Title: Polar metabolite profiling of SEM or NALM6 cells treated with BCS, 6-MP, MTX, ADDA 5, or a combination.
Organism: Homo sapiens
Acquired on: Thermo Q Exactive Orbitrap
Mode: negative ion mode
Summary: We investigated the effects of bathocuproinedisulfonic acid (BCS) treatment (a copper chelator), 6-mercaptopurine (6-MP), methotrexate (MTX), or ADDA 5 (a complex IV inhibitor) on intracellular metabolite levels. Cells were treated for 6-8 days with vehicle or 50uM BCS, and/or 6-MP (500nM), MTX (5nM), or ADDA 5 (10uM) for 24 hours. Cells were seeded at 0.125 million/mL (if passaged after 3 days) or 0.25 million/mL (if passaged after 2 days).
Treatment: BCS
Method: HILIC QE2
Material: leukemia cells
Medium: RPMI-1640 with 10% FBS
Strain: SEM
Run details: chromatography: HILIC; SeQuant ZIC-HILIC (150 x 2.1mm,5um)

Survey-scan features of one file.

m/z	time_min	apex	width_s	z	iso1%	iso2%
521.984	13.20	1.7e6	17	1	11	-
543.952	13.20	1.1e6	17	1	23	16
579.028	13.20	2.9e5	12	1	19	7
141.021	13.26	8.1e5	20	1	7	-
312.036	13.26	5.0e5	18	1	15	-
80.965	13.31	5.8e5	44	-	-	-
219.015	13.33	7.9e5	14	1	9	-
345.058	13.33	7.7e5	14	1	15	4
169.993	13.36	2.7e6	6	1	5	4
152.990	13.36	2.5e6	6	-	-	-
229.987	13.36	2.5e6	3	-	-	-
276.987	13.36	1.6e6	3	-	-	-
88.988	13.36	1.6e6	6	-	-	-
364.991	13.36	1.5e6	3	1	23	11
260.993	13.36	1.3e6	3	-	-	-
124.000	13.36	1.1e6	6	-	-	-
110.992	13.36	1.0e6	6	-	-	-
492.932	13.36	8.8e5	3	-	-	-
122.992	13.36	6.7e5	6	-	-	-
207.015	13.36	6.7e5	6	-	-	-
410.960	13.36	5.4e5	3	-	-	-
275.013	13.36	5.3e5	3	1	11	-
391.033	13.36	4.7e5	3	-	-	-
512.955	13.36	4.0e5	3	1	26	-
426.937	13.36	3.2e5	3	-	-	-
132.032	13.36	2.6e5	6	-	-	-
368.008	13.36	2.6e5	6	-	-	-
425.038	13.36	2.6e5	6	-	-	-
146.047	13.36	2.5e5	6	-	-	-
362.993	13.36	2.4e5	3	-	-	-
503.054	13.36	2.4e5	6	-	-	-
424.055	13.36	2.4e5	3	-	-	-
289.020	13.36	2.3e5	15	1	10	-
332.063	13.36	2.3e5	4	-	-	-
166.055	13.36	2.2e5	342	-	-	-
168.985	13.36	2.2e5	6	-	-	-
416.947	13.36	2.2e5	5	-	-	-
304.079	13.36	2.0e5	3	-	-	-
304.031	13.36	1.9e5	3	-	-	-
181.993	13.36	1.8e5	6	-	-	-
135.988	13.36	1.8e5	5	-	-	-
349.042	13.41	3.3e5	20	1	12	-
518.090	13.43	2.7e5	15	-	-	-
159.031	13.46	1.7e5	17	-	-	-
245.031	13.48	1.7e5	14	1	11	-
173.010	13.51	3.2e5	43	-	-	-
303.036	13.51	2.0e5	17	1	9	-
229.959	13.54	1.8e5	23	-	-	-
94.981	13.56	2.4e6	8	-	-	-
205.000	13.56	1.7e5	15	-	-	-
259.010	13.59	2.2e5	14	1	11	-
337.042	13.64	1.1e6	26	-	-	-
394.063	13.71	3.2e5	18	-	-	-
117.021	13.79	2.8e5	296	-	-	-
94.981	13.84	2.4e6	40	-	-	-
319.031	13.91	3.8e5	17	-	-	-
345.058	13.92	6.6e5	15	1	14	-
373.042	13.95	3.7e5	13	1	13	-
284.041	13.95	1.8e5	12	-	-	-
342.045	13.97	9.2e5	14	1	10	3
240.052	13.97	1.4e6	12	1	10	-
110.026	13.97	5.2e5	17	1	6	-
216.052	13.97	3.3e5	12	1	10	-
418.030	13.97	2.6e5	13	1	13	-
364.027	13.97	2.0e5	14	1	10	-
159.529	13.97	2.0e5	14	2	17	-
165.020	14.02	1.7e5	300	-	-	-
335.062	14.04	6.6e5	18	-	-	-
80.965	14.05	5.5e5	74	-	-	-
273.062	14.05	4.7e5	17	1	11	-
217.036	14.07	1.9e5	25	-	-	-
275.041	14.12	2.2e5	20	1	15	-
229.977	14.25	1.8e5	120	1	8	-
94.981	14.43	2.3e6	18	-	-	-
347.026	14.53	1.1e6	17	1	13	4
235.079	14.64	1.8e5	26	-	-	-
178.061	14.66	3.8e5	27	1	7	-
188.021	14.69	1.9e5	57	-	-	-
369.198	14.69	1.8e5	18	1	11	-
131.084	14.71	1.5e6	23	1	5	-
183.114	14.71	1.1e6	24	-	-	-
195.087	14.71	4.1e5	26	1	7	-
138.095	14.71	4.1e5	23	-	-	-
94.981	14.86	2.2e6	9	-	-	-
116.930	14.89	3.9e5	55	-	-	-
519.050	14.89	2.7e5	17	-	-	-
213.982	14.92	9.4e5	38	1	7	4
185.988	14.92	1.8e5	126	-	-	-
194.907	14.97	2.2e5	116	-	-	-
254.982	15.02	3.2e5	15	-	-	-
170.011	15.10	3.9e5	165	-	-	-
128.000	15.25	2.0e5	129	-	-	-
214.000	15.43	7.2e5	164	-	-	-
80.965	15.46	4.9e5	20	-	-	-
94.981	15.48	2.1e6	22	-	-	-
141.021	15.48	2.0e5	20	-	-	-
384.004	15.48	1.7e5	16	1	14	-
89.024	15.66	3.2e5	33	-	-	-
94.981	15.69	2.2e6	8	-	-	-
91.022	15.69	2.8e5	15	-	-	-
76.970	15.74	2.8e5	233	-	-	-
80.965	15.77	4.9e5	22	-	-	-
378.988	15.81	5.0e5	19	1	15	2
322.981	15.82	1.7e5	21	-	-	-
432.942	15.84	2.0e5	21	-	-	-
135.031	15.95	5.0e5	123	-	-	-
94.981	15.97	2.2e6	12	-	-	-
127.005	16.00	2.2e5	155	-	-	-
80.965	16.02	5.0e5	14	-	-	-
111.010	16.02	3.6e5	34	-	-	-
91.022	16.10	3.0e5	16	-	-	-
118.943	16.10	3.0e5	257	-	-	-
335.008	16.13	1.8e5	22	1	14	-
128.037	16.15	3.7e5	34	-	-	-
94.981	16.18	2.1e6	8	-	-	-
111.010	16.28	3.6e5	62	-	-	-
89.024	16.36	3.2e5	23	-	-	-
91.022	16.41	3.0e5	19	-	-	-
363.977	16.57	5.9e5	17	1	14	4
91.022	16.57	3.1e5	9	-	-	-
94.981	16.65	1.9e6	6	-	-	-
128.037	16.72	3.5e5	61	-	-	-
80.965	16.83	4.6e5	14	-	-	-
89.024	16.83	3.0e5	17	-	-	-
89.024	16.93	2.9e5	5	1	5	-
94.981	16.96	1.9e6	6	-	-	-
121.031	17.01	2.3e5	26	-	-	-
89.024	17.24	2.9e5	8	-	-	-
111.010	17.27	3.1e5	14	-	-	-
94.981	17.32	1.9e6	6	-	-	-
105.020	17.34	2.8e5	16	-	-	-
89.024	17.42	2.7e5	8	-	-	-
172.959	17.50	2.5e5	171	-	-	-
101.025	17.53	2.2e5	39	-	-	-
89.024	17.63	2.9e5	12	-	-	-
128.000	17.65	1.7e5	43	-	-	-
111.010	17.68	3.1e5	17	-	-	-
143.109	17.78	2.4e5	71	-	-	-
89.024	17.81	3.0e5	20	-	-	-
105.020	17.91	2.9e5	14	-	-	-
94.993	17.96	1.7e5	43	-	-	-
94.993	18.12	1.8e5	26	-	-	-
180.959	18.17	2.1e5	175	-	-	-
246.930	18.22	2.1e5	70	1	13	-
224.907	18.22	1.7e5	69	-	-	-
89.024	18.30	3.1e5	23	-	-	-
80.965	18.33	4.8e5	85	-	-	-
100.986	18.38	2.7e6	6	-	-	-
111.010	18.38	3.0e5	12	-	-	-
94.981	18.40	2.2e6	34	-	-	-
80.012	18.43	9.4e5	7	-	-	-
80.965	18.43	5.5e5	59	-	-	-
99.009	18.45	2.1e5	63	-	-	-
163.015	18.45	1.9e5	6	-	-	-
162.954	18.52	8.5e5	13	-	-	-
163.018	18.52	3.3e5	9	-	-	-
162.952	18.52	3.0e5	13	-	-	-
229.026	18.52	2.1e5	7	-	-	-
188.931	18.52	2.1e5	6	-	-	-
931.194	18.52	1.8e5	12	-	-	-
122.973	18.55	2.6e5	13	-	-	-
222.916	18.55	1.9e5	10	-	-	-
140.979	18.57	2.4e6	17	-	-	-
180.927	18.57	9.7e5	35	-	-	-
352.862	18.57	9.0e5	28	-	-	-
288.887	18.57	3.9e5	26	-	-	-
124.973	18.57	3.6e5	39	-	-	-
161.953	18.57	2.1e5	4	-	-	-
294.890	18.57	2.0e5	6	-	-	-
103.414	18.57	1.8e5	7	-	-	-
185.977	18.60	4.4e5	33	-	-	-
248.895	18.60	3.9e5	26	-	-	-
188.931	18.60	2.8e5	6	-	-	-
167.962	18.60	2.1e5	29	-	-	-
268.936	18.60	1.8e5	29	-	-	-
296.919	18.61	7.1e5	26	-	-	-
272.921	18.62	5.2e5	17	-	-	-
190.944	18.62	4.9e5	33	-	-	-
458.827	18.62	4.0e5	26	-	-	-
354.860	18.62	3.8e5	26	-	-	-
400.846	18.62	3.8e5	7	-	-	-
898.209	18.62	3.2e5	7	-	-	-
498.819	18.62	2.6e5	22	-	-	-
628.830	18.62	2.1e5	17	-	-	-
440.829	18.62	1.9e5	28	-	-	-
347.864	18.62	1.7e5	16	-	-	-
683.442	18.64	5.2e5	22	-	-	-
335.900	18.64	2.8e6	28	-	-	-
312.914	18.64	2.2e6	29	1	5	-
613.802	18.64	1.6e6	25	-	-	-
348.888	18.64	1.3e6	22	-	-	-
286.890	18.64	1.3e6	26	-	-	-
246.898	18.64	1.1e6	30	-	-	-
144.977	18.64	1.0e6	29	-	-	-
184.969	18.64	8.8e5	41	-	-	-
789.407	18.64	6.9e5	17	-	-	-
468.855	18.64	3.8e5	23	-	-	-
454.351	18.64	3.1e5	6	2	57	-
408.883	18.64	2.5e5	4	-	-	-
163.995	18.64	2.5e5	35	-	-	-
